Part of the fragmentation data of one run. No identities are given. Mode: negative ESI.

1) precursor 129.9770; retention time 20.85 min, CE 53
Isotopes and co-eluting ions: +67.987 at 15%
54.7253 3
61.5992 4
61.7557 3
61.9883 100
78.6034 4
88.5756 5
96.7495 4

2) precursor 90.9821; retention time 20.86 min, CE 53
52.0298 78
61.4940 91
74.4006 100
77.8472 90

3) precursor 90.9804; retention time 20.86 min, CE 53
53.3519 77
60.3546 73
64.7096 75
87.1876 100

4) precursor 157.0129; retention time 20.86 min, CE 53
56.0875 42
84.0873 41
89.0252 100
91.9908 67
110.0745 40
144.8939 41

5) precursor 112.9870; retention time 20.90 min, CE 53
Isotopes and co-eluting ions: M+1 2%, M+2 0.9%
68.9959 100
112.9871 4

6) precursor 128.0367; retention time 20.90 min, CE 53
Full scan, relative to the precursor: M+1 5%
55.0145 4
91.9901 6
94.8601 6
128.0368 100

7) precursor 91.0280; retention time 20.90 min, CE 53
53.5520 93
55.1642 100
60.9494 99

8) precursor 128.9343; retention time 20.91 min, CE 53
59.6492 19
63.6342 23
84.9437 100
115.7955 22

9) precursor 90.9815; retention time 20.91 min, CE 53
51.5718 98
54.7031 97
57.0663 100
62.1497 88
80.5959 88
85.0404 95
87.6362 97

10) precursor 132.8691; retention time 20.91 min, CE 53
57.6276 17
68.9959 55
69.7904 17
78.5625 17
97.4065 19
117.5763 18
120.0424 18
132.8695 100

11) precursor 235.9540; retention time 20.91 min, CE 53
58.0181 7
61.9883 100
91.9905 14
132.9929 8

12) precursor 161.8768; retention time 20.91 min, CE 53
50.4942 55
51.1700 57
59.5318 46
71.2246 56
107.4412 59
124.8221 67
130.5987 59
142.6587 68
143.8670 95
161.8775 100

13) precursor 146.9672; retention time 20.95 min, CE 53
61.9883 100

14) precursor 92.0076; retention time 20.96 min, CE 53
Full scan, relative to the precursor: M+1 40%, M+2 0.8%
56.9240 87
57.7272 88
59.0536 98
60.4174 92
60.9903 100
81.8312 98

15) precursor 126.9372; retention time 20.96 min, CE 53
64.3179 15
64.6199 12
71.6388 12
82.9466 100
91.9915 20

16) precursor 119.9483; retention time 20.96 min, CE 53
61.9883 100
66.5803 6
74.9523 8
103.6154 7

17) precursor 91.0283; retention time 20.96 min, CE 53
50.2265 82
59.5205 77
60.6566 87
64.0609 100
66.9284 85
67.3350 83

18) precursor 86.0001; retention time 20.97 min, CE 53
50.3582 36
53.0754 31
60.5497 45
73.2903 37
74.1206 39
84.2392 33
86.0003 100

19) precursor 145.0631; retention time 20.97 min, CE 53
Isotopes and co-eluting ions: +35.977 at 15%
75.9049 57
86.8745 66
91.9896 96
138.9674 64
145.0631 100

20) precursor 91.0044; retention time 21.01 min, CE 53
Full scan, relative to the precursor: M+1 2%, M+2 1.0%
50.0331 77
56.2743 94
82.8975 100

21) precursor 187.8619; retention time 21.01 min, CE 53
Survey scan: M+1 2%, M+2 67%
61.9883 100
141.8695 60
159.8801 40
187.8623 5

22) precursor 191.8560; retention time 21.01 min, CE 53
145.8637 100
149.2489 8
163.8738 34
167.2240 7
169.6336 7

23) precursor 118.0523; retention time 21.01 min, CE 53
58.9811 24
64.7260 22
72.0095 36
74.0253 100
87.5362 29

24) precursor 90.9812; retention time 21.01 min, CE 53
59.9854 90
77.2089 100

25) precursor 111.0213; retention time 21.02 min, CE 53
50.7149 40
56.8790 54
86.6902 45
98.1260 41
111.0213 100

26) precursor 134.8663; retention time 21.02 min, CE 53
65.0146 51
66.0099 19
82.0308 7
89.0252 28
91.9910 10
92.0263 100
134.8666 47

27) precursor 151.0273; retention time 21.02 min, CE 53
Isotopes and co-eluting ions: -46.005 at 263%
65.0106 58
108.0228 84
119.9343 58
151.0280 100

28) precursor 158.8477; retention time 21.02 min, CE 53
56.6770 34
68.9855 31
72.7490 37
84.7943 40
97.2897 35
109.6424 44
158.8481 100

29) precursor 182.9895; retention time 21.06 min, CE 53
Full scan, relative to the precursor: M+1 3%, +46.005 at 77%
68.9959 100
112.9871 22

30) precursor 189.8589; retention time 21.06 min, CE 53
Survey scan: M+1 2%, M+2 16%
61.9883 100
143.8664 61
161.8771 40
189.8595 6

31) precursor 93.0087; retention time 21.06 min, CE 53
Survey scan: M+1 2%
53.5845 77
56.3438 74
61.2169 82
65.9912 96
65.9949 100

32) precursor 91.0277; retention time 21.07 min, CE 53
60.1790 81
68.6510 100
71.4980 86
71.8356 99

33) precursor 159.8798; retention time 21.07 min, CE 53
61.9882 100
62.8954 17
63.0007 18
141.8699 76
153.8834 20
159.8799 58

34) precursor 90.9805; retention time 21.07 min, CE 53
52.5262 83
56.4635 82
80.6433 89
86.2079 91
87.9713 100

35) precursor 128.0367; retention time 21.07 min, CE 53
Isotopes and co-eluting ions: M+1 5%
53.3550 15
58.0705 17
60.5258 15
62.2839 19
76.5946 18
84.9438 100
105.1732 17
107.4695 19

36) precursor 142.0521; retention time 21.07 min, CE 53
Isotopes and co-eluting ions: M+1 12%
50.8275 56
60.1191 46
64.9888 60
79.0096 51
91.9903 100
102.4933 63
106.7772 54
131.2567 58

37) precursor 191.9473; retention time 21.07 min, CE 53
56.8901 5
61.9883 100
91.9948 5
145.8631 29
161.0414 6
163.8748 11

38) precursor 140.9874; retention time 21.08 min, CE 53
91.9918 100
103.8196 71
121.5411 67

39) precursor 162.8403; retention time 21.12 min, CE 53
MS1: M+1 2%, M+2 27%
61.9884 11
79.9243 4
91.9900 6
102.1254 3
162.8406 100

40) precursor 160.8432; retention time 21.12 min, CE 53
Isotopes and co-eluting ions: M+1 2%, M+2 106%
105.9047 4
147.0186 4
153.8742 5
160.8435 100

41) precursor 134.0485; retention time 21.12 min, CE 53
53.7186 21
54.6651 17
55.7898 19
55.8182 15
67.7224 18
68.1276 16
69.6556 16
89.6749 21
90.3021 20
99.9342 19
107.0374 23
128.7820 18
130.2202 18
134.0484 100

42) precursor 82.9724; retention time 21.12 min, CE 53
52.1097 75
53.9392 92
59.1948 87
60.4914 85
74.0233 100

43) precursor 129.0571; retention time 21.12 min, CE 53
56.2657 27
64.1586 21
68.5853 25
84.2523 23
84.9436 100

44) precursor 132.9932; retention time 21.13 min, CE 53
68.9959 100
69.9204 30
71.0140 31
91.9889 26
115.0055 46
116.9485 26

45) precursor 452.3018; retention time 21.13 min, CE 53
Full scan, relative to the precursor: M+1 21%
91.9917 100
173.0738 21
352.0102 24
367.2805 27

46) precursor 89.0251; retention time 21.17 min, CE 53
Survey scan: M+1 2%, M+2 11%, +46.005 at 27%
66.9472 2
71.0138 3
87.0094 3
89.0252 100

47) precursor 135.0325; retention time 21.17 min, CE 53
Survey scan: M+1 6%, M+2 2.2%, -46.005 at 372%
65.0145 41
65.9330 5
66.0099 25
75.9149 5
89.0252 16
91.9893 12
92.0263 100
135.0326 69

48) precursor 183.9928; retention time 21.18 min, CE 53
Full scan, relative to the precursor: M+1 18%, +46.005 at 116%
57.9757 17
68.9959 100
69.9992 71
80.0909 13
103.9545 12
113.9904 25

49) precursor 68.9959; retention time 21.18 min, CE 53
58.3394 100

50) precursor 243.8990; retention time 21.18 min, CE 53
51.9267 14
53.0006 13
61.9883 100
65.9663 16
72.8975 15
75.0724 14
91.9945 19

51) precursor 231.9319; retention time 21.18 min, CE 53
53.9420 15
59.0223 17
61.9884 100
157.1153 19

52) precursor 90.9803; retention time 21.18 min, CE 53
51.4988 90
56.1162 88
56.6878 100
63.5507 94

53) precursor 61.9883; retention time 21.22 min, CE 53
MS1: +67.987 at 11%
61.9884 100

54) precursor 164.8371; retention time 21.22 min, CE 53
54.0129 16
69.0911 15
78.9597 21
83.0267 20
91.9907 35
164.8373 100

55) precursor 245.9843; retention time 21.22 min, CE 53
61.9883 100

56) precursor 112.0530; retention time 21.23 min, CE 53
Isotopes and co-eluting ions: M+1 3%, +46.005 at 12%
56.3683 6
61.3639 7
67.5692 7
83.8050 7
84.7862 9
112.0531 100

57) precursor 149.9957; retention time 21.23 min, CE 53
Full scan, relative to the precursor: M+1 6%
79.9630 74
80.0775 80
100.0441 71
138.1046 100

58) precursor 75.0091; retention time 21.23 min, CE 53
67.3801 11
75.0091 100

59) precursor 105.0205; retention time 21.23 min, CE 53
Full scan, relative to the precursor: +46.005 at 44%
59.0138 100
60.6439 8
71.8162 8
76.7761 8
99.0921 9

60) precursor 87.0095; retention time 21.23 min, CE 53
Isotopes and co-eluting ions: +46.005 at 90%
63.3344 100
68.4094 99
75.6283 82

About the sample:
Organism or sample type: Mus musculus
Acquired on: Thermo Q Exactive Orbitrap
Sample: material: duodenum intestinal content; dose: 3 µg per mouse; treatment: intracerebroventricular leptin; time: 4 h after injection; sample source: Intestinal content; chromatography: HILIC; Merck SeQuant ZIC-HILIC (150 x 2.1 mm, 5 µm)
Project: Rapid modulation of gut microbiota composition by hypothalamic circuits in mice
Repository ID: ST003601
